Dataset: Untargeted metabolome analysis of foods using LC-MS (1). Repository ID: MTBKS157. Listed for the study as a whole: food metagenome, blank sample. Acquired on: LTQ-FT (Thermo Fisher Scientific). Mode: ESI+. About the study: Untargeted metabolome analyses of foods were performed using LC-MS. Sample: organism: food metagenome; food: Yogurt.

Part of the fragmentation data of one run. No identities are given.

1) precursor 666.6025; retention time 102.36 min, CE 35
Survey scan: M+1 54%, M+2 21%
649.458 (100), 639.741 (13), 625.583 (23), 623.446 (26), 618.490 (44), 614.257 (13), 565.704 (17), 539.503 (19),
536.140 (30), 527.331 (17), 415.665 (13), 383.424 (20), 373.362 (22), 233.139 (12)

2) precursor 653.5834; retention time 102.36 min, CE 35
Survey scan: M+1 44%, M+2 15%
636.367 (14), 635.628 (100), 634.952 (21), 617.471 (17), 599.506 (16), 527.256 (20), 509.447 (40), 471.322 (18),
443.360 (56), 401.359 (31), 389.305 (22), 383.358 (97), 369.244 (16), 341.328 (18)

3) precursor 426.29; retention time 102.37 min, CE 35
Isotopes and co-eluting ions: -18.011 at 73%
409.371 (20), 408.237 (100), 395.354 (30), 391.438 (5), 381.221 (15), 377.225 (15), 370.026 (7), 366.225 (10),
363.369 (10), 356.047 (10), 346.338 (13), 338.365 (5), 280.974 (19), 145.033 (5)

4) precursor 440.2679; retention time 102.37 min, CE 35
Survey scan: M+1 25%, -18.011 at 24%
423.397 (30), 422.298 (100), 421.231 (72), 409.307 (48), 404.890 (43), 391.177 (19), 390.193 (28), 384.081 (32),
370.235 (23), 353.407 (45), 338.312 (20), 327.318 (50), 168.819 (17), 167.194 (29)

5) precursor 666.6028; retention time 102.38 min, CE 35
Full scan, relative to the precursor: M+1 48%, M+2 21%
649.497 (100), 626.320 (10), 625.548 (6), 618.533 (21), 553.161 (6), 524.454 (6), 511.342 (6), 503.599 (9),
438.304 (8), 415.137 (24), 389.300 (10), 348.901 (6), 341.160 (17), 324.316 (6)

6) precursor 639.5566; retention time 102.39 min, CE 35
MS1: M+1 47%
621.587 (100), 611.612 (28), 608.201 (10), 579.539 (13), 509.399 (5), 467.449 (6), 406.922 (14), 389.297 (52),
387.044 (16), 371.282 (35), 369.379 (10), 353.173 (8), 331.393 (6), 249.288 (5)

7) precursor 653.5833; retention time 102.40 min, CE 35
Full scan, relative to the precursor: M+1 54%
635.605 (100), 634.793 (65), 604.583 (75), 599.652 (29), 564.846 (28), 527.197 (50), 509.658 (66), 443.470 (73),
425.226 (25), 401.487 (22), 389.202 (74), 383.391 (68), 382.239 (29), 315.192 (23)

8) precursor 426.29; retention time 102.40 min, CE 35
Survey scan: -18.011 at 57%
409.358 (38), 408.310 (100), 407.202 (21), 394.926 (22), 377.058 (15), 362.015 (15), 353.271 (40), 347.124 (8),
339.280 (21), 338.337 (13), 239.199 (7), 235.034 (10), 209.207 (9), 169.983 (16)

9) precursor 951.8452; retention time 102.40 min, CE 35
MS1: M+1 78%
936.941 (100), 935.979 (20), 935.281 (38), 891.238 (5), 831.642 (14), 830.959 (22), 803.411 (6), 724.789 (4),
477.465 (8), 432.063 (5), 396.972 (5)

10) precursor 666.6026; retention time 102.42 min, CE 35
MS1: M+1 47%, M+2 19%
649.439 (100), 635.830 (10), 625.337 (15), 621.718 (8), 618.327 (19), 607.484 (7), 547.266 (5), 541.042 (7),
473.349 (6), 417.450 (11), 389.456 (14), 351.216 (7), 257.225 (7), 219.194 (6)

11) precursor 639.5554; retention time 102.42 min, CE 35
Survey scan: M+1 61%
621.406 (100), 611.559 (66), 608.462 (13), 598.420 (12), 583.321 (24), 551.508 (11), 550.173 (45), 535.407 (10),
451.236 (21), 406.911 (28), 355.305 (22), 331.187 (13), 329.211 (15), 233.045 (11)

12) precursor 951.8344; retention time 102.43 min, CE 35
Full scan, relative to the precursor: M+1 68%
935.971 (100), 933.859 (13), 830.784 (4), 701.445 (6), 697.662 (9), 461.531 (6), 433.194 (5), 271.274 (4)

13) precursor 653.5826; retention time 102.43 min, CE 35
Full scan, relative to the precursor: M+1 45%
635.749 (100), 634.993 (10), 609.733 (10), 599.632 (11), 560.781 (8), 527.136 (31), 509.698 (66), 423.476 (8),
389.253 (13), 383.442 (87), 381.460 (11), 371.226 (11), 323.398 (12), 313.279 (12)

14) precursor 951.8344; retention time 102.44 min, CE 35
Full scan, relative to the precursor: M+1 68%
936.848 (100), 935.780 (42), 935.089 (46), 907.262 (5), 831.417 (27), 701.329 (5), 653.052 (5), 477.546 (6),
432.266 (7), 431.079 (10), 415.434 (4), 329.263 (5)

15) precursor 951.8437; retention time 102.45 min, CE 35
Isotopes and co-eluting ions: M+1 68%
935.890 (100), 863.018 (6), 701.518 (19), 627.180 (7), 483.082 (5), 430.411 (5)

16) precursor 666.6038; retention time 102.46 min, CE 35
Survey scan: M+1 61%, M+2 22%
650.505 (100), 649.527 (26), 637.470 (50), 633.443 (14), 632.576 (17), 625.019 (25), 617.406 (28), 603.057 (26),
601.530 (14), 591.197 (14), 562.069 (13), 507.301 (13), 425.306 (13), 403.230 (13)

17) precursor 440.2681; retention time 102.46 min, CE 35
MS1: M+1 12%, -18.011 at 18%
423.344 (34), 422.371 (100), 421.289 (34), 408.242 (12), 391.231 (18), 380.243 (13), 366.157 (14), 363.362 (16),
328.175 (14), 327.122 (23), 297.757 (14), 295.178 (17), 165.065 (15), 133.038 (12)

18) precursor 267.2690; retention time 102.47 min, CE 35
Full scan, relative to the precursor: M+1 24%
249.161 (100), 231.087 (5), 193.154 (12), 179.153 (9), 165.144 (16), 151.090 (6), 136.943 (10), 125.088 (8),
123.018 (15), 111.097 (14), 108.955 (12), 96.932 (23), 94.856 (12), 82.970 (14)

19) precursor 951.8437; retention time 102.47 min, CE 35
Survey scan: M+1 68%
936.954 (93), 936.220 (38), 935.198 (100), 918.357 (7), 917.014 (6), 831.318 (38), 727.461 (8), 701.880 (9),
644.642 (5), 533.374 (6), 520.764 (6), 490.378 (9), 431.034 (8), 329.287 (12)

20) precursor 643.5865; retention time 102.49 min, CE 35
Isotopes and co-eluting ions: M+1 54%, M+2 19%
627.495 (82), 626.678 (52), 612.844 (12), 600.591 (9), 595.005 (15), 569.601 (7), 523.116 (100), 467.381 (8),
440.735 (6), 434.956 (6), 432.397 (9), 411.337 (17), 309.082 (8), 268.078 (6)

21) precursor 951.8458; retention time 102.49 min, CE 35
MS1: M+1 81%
935.901 (100), 934.321 (8), 933.423 (5), 823.925 (7), 697.506 (7), 647.216 (5), 612.553 (10), 431.356 (5)

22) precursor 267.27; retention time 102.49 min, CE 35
249.264 (100), 197.112 (4), 193.207 (9), 179.175 (10), 164.923 (6), 151.110 (12), 136.931 (7), 125.057 (6),
122.975 (5), 111.035 (13), 109.043 (17), 97.016 (8), 95.012 (9), 82.979 (7)

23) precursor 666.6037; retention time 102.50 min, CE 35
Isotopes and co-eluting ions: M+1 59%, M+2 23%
651.025 (29), 650.273 (100), 649.416 (20), 637.243 (60), 626.760 (27), 622.441 (30), 619.568 (92), 601.652 (49),
583.495 (22), 578.036 (19), 543.494 (15), 444.681 (13), 389.363 (19), 215.210 (15)

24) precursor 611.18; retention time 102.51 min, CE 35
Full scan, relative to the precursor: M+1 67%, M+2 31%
593.754 (5), 592.789 (19), 579.412 (6), 561.739 (5), 356.137 (30), 355.144 (100), 282.132 (5), 281.017 (9),
267.111 (16), 221.111 (5)

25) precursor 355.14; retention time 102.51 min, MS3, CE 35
339.003 (5), 284.963 (16), 267.078 (100)

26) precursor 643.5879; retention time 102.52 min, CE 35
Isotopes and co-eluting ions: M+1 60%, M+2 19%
627.245 (100), 626.470 (31), 613.206 (11), 603.418 (14), 595.140 (9), 577.329 (23), 565.093 (10), 553.382 (9),
523.255 (50), 501.344 (9), 426.234 (11), 417.394 (10), 403.422 (9), 357.046 (8)

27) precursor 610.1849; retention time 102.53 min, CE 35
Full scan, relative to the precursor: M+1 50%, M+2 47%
592.445 (9), 591.575 (29), 577.025 (4), 370.974 (8), 355.112 (100), 327.372 (6), 281.155 (4), 267.041 (20)

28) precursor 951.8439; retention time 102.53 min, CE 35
935.938 (100), 933.456 (7), 701.635 (8), 697.587 (8)

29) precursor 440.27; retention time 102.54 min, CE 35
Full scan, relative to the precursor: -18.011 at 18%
422.876 (14), 422.203 (100), 421.393 (15), 409.289 (19), 408.368 (6), 404.339 (18), 397.478 (8), 394.668 (8),
391.257 (24), 382.423 (15), 351.384 (9), 327.210 (8), 295.060 (10), 281.030 (10)

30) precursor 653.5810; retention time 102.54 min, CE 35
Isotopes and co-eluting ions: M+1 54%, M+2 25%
637.328 (55), 636.517 (100), 623.402 (16), 605.468 (23), 510.608 (16), 509.663 (18), 407.015 (21), 402.248 (13),
401.323 (18), 389.365 (15), 383.365 (60), 358.987 (16), 215.212 (11), 200.994 (19)

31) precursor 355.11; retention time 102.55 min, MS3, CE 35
339.197 (6), 285.056 (13), 267.043 (100)

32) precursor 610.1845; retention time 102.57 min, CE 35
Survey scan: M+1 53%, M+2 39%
592.745 (5), 591.536 (19), 576.918 (4), 370.932 (5), 355.028 (100), 327.355 (6), 281.096 (6), 266.981 (19)

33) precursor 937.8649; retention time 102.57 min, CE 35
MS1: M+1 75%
920.569 (20), 919.916 (100), 892.348 (13), 757.600 (11), 747.550 (20), 723.440 (10), 687.761 (20), 669.324 (14),
600.021 (23), 433.272 (15), 431.226 (25), 419.319 (19), 417.500 (33), 416.735 (17)

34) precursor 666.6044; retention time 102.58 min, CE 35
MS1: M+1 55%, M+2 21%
651.297 (15), 650.655 (100), 637.369 (37), 626.352 (25), 619.407 (27), 601.469 (14), 580.049 (22), 543.815 (16),
542.299 (14), 497.270 (25), 431.171 (20), 416.431 (24), 389.455 (22), 330.116 (14)

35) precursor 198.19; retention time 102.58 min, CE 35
180.187 (22), 135.111 (41), 127.988 (38), 121.061 (78), 114.006 (34), 110.963 (25), 107.037 (100), 99.919 (35),
96.955 (82), 92.959 (23), 82.923 (91), 81.002 (34), 79.000 (29), 68.923 (27)

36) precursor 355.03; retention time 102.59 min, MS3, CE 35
285.007 (13), 267.096 (100)

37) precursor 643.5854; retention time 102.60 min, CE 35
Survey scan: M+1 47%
626.379 (100), 625.644 (39), 624.937 (65), 612.307 (49), 607.374 (27), 594.306 (55), 576.348 (27), 533.385 (23),
445.296 (17), 371.188 (17), 356.367 (17), 329.277 (19), 287.241 (41), 280.006 (19)

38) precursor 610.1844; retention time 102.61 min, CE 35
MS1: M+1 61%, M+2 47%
592.452 (7), 591.416 (17), 355.170 (100), 327.269 (6), 281.163 (6), 267.111 (18)

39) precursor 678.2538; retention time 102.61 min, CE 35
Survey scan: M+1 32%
661.199 (100), 659.409 (4), 621.264 (5), 589.018 (7)

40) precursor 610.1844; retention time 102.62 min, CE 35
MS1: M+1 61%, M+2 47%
593.577 (9), 592.643 (8), 356.099 (39), 355.073 (100), 281.148 (5), 267.014 (14)

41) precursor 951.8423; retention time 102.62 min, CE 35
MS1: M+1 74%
936.887 (100), 935.396 (59), 891.229 (11), 880.641 (12), 831.423 (19), 727.445 (6), 698.973 (23), 697.245 (9),
684.601 (5), 551.353 (7), 431.286 (6), 397.266 (10), 388.973 (7), 309.240 (10)

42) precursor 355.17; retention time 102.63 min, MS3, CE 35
339.131 (4), 284.999 (17), 267.097 (100)

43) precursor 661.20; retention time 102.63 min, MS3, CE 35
589.134 (100), 516.976 (16), 475.211 (5), 441.337 (4), 369.323 (13)

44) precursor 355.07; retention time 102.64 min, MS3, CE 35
339.145 (6), 284.936 (19), 267.021 (100)

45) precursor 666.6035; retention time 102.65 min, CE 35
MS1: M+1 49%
649.540 (14), 648.692 (56), 647.641 (100), 635.076 (9), 625.610 (8), 621.634 (9), 617.561 (27), 599.659 (8),
593.225 (7), 578.794 (9), 481.473 (13), 474.776 (8), 464.421 (8), 312.352 (8)

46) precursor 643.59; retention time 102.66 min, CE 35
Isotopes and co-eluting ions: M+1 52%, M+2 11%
626.177 (100), 625.178 (72), 612.269 (57), 608.538 (21), 607.618 (52), 594.335 (23), 537.627 (14), 508.305 (21),
433.833 (17), 408.059 (13), 404.449 (14), 376.033 (24), 366.298 (22), 304.301 (14)

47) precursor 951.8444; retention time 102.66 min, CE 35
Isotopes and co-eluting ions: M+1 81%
937.887 (100), 936.917 (26), 936.237 (80), 935.628 (8), 823.633 (9), 789.537 (18), 787.475 (27), 701.726 (15),
698.558 (18), 624.206 (12), 478.448 (15), 433.311 (11), 431.508 (12), 276.780 (10)

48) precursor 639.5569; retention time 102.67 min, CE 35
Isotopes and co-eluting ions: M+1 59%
623.512 (53), 622.610 (100), 621.707 (62), 611.803 (28), 579.963 (21), 503.390 (57), 421.132 (31), 407.272 (47),
390.269 (35), 389.237 (49), 371.262 (24), 369.282 (32), 297.163 (28), 283.208 (20)

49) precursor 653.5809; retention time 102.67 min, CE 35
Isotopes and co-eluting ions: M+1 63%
637.497 (32), 636.663 (100), 605.260 (21), 600.728 (28), 538.636 (15), 443.450 (25), 401.232 (45), 389.281 (15),
384.236 (20), 383.337 (45), 369.345 (20), 345.367 (14), 327.313 (14), 205.025 (17)

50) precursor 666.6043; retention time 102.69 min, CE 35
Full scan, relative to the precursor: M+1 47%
648.694 (94), 647.704 (100), 635.742 (17), 625.418 (7), 623.165 (39), 617.518 (20), 608.575 (10), 605.816 (24),
575.128 (16), 501.462 (24), 411.222 (10), 370.396 (14), 325.701 (8), 319.103 (10)

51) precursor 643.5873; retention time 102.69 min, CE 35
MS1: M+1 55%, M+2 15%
625.519 (37), 611.959 (27), 594.125 (73), 589.279 (41), 522.752 (30), 467.313 (62), 461.318 (29), 415.455 (38),
389.424 (38), 387.260 (38), 371.332 (37), 316.673 (53), 279.239 (36), 223.024 (100)

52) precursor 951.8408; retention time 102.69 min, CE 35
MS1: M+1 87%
938.025 (69), 936.565 (100), 935.632 (10), 917.397 (6), 892.144 (7), 839.241 (4), 832.566 (16), 728.257 (6),
701.868 (16), 699.021 (5), 652.812 (4), 568.432 (7), 329.265 (6), 275.137 (7)

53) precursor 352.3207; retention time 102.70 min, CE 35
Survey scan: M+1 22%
334.850 (100), 293.286 (4), 279.310 (4), 222.770 (5), 212.239 (6), 208.935 (4), 122.977 (8)

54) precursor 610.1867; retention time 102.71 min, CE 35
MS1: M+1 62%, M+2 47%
593.429 (8), 592.509 (14), 561.352 (5), 356.148 (37), 355.092 (100), 281.146 (4), 268.016 (5), 267.096 (12),
221.036 (4)

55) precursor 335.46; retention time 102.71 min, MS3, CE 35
317.307 (100), 299.356 (21), 251.408 (6), 237.187 (7), 221.150 (5), 215.136 (5), 201.267 (5), 179.176 (5),
173.024 (5), 161.264 (5), 150.937 (7), 141.103 (7), 137.074 (10), 122.930 (12)

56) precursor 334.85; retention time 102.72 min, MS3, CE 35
317.373 (100), 299.234 (31), 289.384 (6), 279.412 (12), 235.127 (8), 221.278 (6), 215.301 (6), 192.956 (8),
191.136 (7), 187.203 (8), 165.033 (6), 163.178 (7), 161.022 (6), 145.174 (7)

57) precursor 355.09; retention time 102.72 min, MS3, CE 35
285.003 (12), 267.097 (100)

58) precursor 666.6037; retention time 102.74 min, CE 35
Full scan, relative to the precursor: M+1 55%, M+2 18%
648.745 (100), 647.718 (98), 635.666 (32), 617.395 (49), 606.611 (9), 603.698 (12), 602.788 (10), 599.644 (17),
596.198 (8), 585.251 (9), 565.513 (11), 522.583 (8), 452.725 (13), 311.252 (10)

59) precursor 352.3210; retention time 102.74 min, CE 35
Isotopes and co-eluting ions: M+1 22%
335.292 (100), 317.157 (10)

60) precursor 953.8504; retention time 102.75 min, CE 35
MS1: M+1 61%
937.919 (100), 936.834 (17), 936.098 (57), 900.604 (6), 848.348 (7), 832.374 (19), 703.585 (13), 679.562 (5),
515.488 (6), 507.514 (7), 506.247 (6), 477.330 (10), 434.874 (6), 431.167 (8)

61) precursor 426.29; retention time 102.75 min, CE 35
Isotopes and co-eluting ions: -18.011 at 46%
408.981 (47), 408.065 (100), 395.383 (34), 390.453 (16), 389.447 (22), 381.429 (86), 377.205 (13), 354.157 (13),
332.114 (35), 327.396 (11), 311.975 (11), 311.290 (31), 306.333 (12), 180.780 (12)

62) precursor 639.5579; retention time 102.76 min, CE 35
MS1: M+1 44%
622.613 (100), 621.424 (36), 612.672 (12), 609.354 (16), 605.319 (12), 591.151 (19), 580.603 (15), 555.237 (13),
406.767 (16), 390.268 (27), 389.103 (69), 383.985 (13), 370.369 (12), 369.370 (17)

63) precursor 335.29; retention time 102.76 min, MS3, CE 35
317.390 (100), 299.360 (47), 289.372 (8), 265.235 (8), 237.033 (9), 235.254 (12), 205.115 (7), 189.180 (9),
179.043 (15), 161.078 (9), 159.158 (6), 151.065 (6), 135.139 (11), 108.832 (6)

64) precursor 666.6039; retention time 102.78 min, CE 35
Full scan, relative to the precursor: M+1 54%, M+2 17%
650.661 (10), 649.728 (100), 648.678 (23), 636.413 (17), 625.591 (30), 621.465 (12), 618.548 (26), 611.526 (23),
579.444 (25), 467.552 (10), 439.425 (14), 387.061 (12), 373.262 (14), 271.923 (14)

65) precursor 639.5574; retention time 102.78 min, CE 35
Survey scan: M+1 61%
622.550 (10), 621.406 (58), 611.135 (15), 590.790 (8), 583.198 (19), 572.450 (11), 569.380 (14), 565.062 (8),
447.964 (8), 406.903 (22), 389.356 (100), 387.101 (10), 369.218 (19), 298.800 (12)

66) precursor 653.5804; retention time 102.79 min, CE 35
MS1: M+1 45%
635.455 (100), 604.450 (16), 603.485 (12), 572.758 (10), 565.485 (12), 541.318 (11), 537.466 (15), 523.585 (19),
401.212 (12), 389.262 (17), 383.472 (59), 371.376 (13), 355.248 (17), 327.382 (14)

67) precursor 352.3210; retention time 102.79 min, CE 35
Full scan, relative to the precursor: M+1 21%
334.792 (100), 317.352 (31), 303.070 (4), 299.334 (8), 237.023 (4), 226.282 (6), 223.022 (4), 221.188 (5),
219.172 (4), 195.146 (7)

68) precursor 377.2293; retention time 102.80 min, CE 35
360.366 (4), 358.871 (5), 195.022 (8), 155.965 (100)

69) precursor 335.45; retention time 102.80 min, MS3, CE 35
317.396 (100), 307.489 (5), 299.434 (24), 289.429 (4), 265.180 (6), 251.240 (5), 237.350 (7), 235.288 (5),
233.242 (7), 219.239 (11), 207.191 (8), 187.177 (6), 179.074 (11), 175.084 (5)

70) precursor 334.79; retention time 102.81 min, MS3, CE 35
317.275 (100), 299.268 (17), 279.217 (5), 265.254 (4), 249.222 (7), 237.287 (7), 235.217 (7), 209.083 (5),
203.210 (5), 191.224 (5), 179.109 (5), 177.046 (5), 159.166 (5), 123.141 (5)

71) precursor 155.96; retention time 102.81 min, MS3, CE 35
99.877 (100), 56.939 (17)

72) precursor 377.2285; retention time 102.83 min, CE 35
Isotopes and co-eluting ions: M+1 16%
359.219 (5), 155.985 (100)

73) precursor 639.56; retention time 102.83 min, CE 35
622.297 (7), 621.520 (77), 585.768 (7), 493.509 (6), 487.713 (8), 467.489 (6), 389.372 (47), 371.370 (18),
369.229 (10), 343.354 (11), 327.400 (100), 315.353 (5), 309.351 (6), 275.228 (9)

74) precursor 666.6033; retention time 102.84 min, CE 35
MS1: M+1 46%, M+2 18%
649.520 (100), 648.645 (31), 639.263 (13), 636.082 (19), 625.685 (9), 573.731 (9), 571.420 (9), 551.126 (12),
485.383 (11), 469.209 (13), 467.574 (28), 439.498 (13), 407.224 (13), 389.352 (16)

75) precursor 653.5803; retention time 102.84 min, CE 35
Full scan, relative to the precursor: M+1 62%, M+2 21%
635.590 (100), 607.286 (13), 604.249 (11), 599.549 (11), 544.116 (10), 523.667 (29), 443.406 (11), 402.251 (12),
401.305 (12), 389.393 (24), 383.271 (43), 369.322 (11), 355.154 (11), 323.332 (15)

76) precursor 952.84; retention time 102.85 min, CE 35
936.994 (100), 935.919 (46), 935.143 (40), 934.063 (4), 831.369 (19), 701.713 (17), 685.327 (4), 613.563 (5),
477.243 (7), 329.377 (7)

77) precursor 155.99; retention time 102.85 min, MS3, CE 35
153.841 (13), 99.852 (100), 99.201 (29), 56.869 (16)

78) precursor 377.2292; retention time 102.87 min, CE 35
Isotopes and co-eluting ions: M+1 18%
359.171 (6), 156.032 (100)

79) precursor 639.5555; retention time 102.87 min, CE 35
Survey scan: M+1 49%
621.417 (84), 603.706 (6), 593.331 (11), 533.558 (7), 512.443 (7), 429.744 (13), 407.018 (22), 389.370 (62),
387.116 (14), 371.221 (22), 369.386 (15), 360.993 (7), 327.270 (100), 204.856 (8)

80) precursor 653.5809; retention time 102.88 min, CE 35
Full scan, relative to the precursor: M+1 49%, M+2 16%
635.489 (100), 582.630 (15), 467.670 (13), 443.424 (33), 433.491 (13), 423.296 (22), 406.760 (21), 401.038 (16),
383.457 (38), 382.843 (21), 359.662 (15), 341.297 (23), 327.140 (18), 265.269 (16)

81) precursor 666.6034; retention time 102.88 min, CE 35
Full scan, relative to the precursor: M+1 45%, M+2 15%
649.732 (19), 635.689 (13), 621.711 (10), 618.360 (8), 600.158 (12), 597.480 (8), 578.513 (9), 485.232 (20),
483.760 (8), 473.299 (20), 467.416 (100), 456.357 (8), 439.268 (16), 371.416 (9)

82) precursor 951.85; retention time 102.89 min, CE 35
935.935 (100), 891.966 (4), 877.883 (4), 867.697 (7), 701.401 (5)

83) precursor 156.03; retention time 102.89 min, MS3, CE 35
99.693 (100), 56.878 (18)

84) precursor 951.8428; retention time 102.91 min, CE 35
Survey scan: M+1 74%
935.982 (100), 431.138 (4)

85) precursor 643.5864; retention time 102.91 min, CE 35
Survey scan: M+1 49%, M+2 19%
627.301 (100), 626.631 (49), 617.354 (21), 609.136 (36), 594.878 (35), 582.410 (27), 573.822 (42), 560.203 (22),
523.699 (19), 499.317 (19), 455.359 (19), 411.360 (20), 365.045 (23), 307.350 (22)

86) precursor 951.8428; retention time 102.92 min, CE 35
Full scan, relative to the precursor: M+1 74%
937.055 (82), 936.423 (27), 935.454 (100), 923.120 (7), 891.522 (9), 890.594 (6), 831.340 (35), 803.491 (6),
779.709 (5), 639.763 (7), 521.175 (8), 430.899 (16), 416.914 (6), 329.211 (13)

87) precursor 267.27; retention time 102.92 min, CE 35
249.235 (100), 231.080 (7), 179.048 (6), 167.019 (7), 164.953 (9), 151.026 (18), 137.098 (6), 125.038 (8),
123.058 (16), 110.938 (15), 108.962 (9), 97.030 (14), 95.009 (13), 82.963 (20)

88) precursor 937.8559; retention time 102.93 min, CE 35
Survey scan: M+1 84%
920.171 (38), 888.222 (12), 881.625 (15), 857.301 (20), 805.711 (34), 709.979 (41), 701.755 (20), 681.304 (16),
643.033 (63), 625.909 (60), 625.240 (100), 458.428 (20), 431.076 (16), 429.423 (31)

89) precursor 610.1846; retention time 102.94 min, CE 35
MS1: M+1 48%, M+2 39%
591.599 (13), 576.965 (4), 415.103 (5), 371.025 (5), 355.150 (100), 281.223 (6), 267.021 (13), 221.141 (5)

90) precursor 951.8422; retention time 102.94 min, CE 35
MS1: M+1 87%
936.627 (100), 934.991 (61), 867.759 (10), 847.693 (19), 681.644 (14), 657.271 (6), 541.370 (7), 521.152 (19),
507.183 (5), 477.492 (11), 430.926 (50), 416.471 (10), 373.295 (12), 356.962 (15)

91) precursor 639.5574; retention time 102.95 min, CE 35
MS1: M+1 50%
623.506 (30), 622.576 (70), 621.488 (94), 609.398 (23), 595.219 (35), 591.636 (33), 590.850 (18), 573.476 (24),
407.165 (29), 390.337 (27), 389.360 (100), 369.286 (25), 327.221 (40), 283.030 (26)
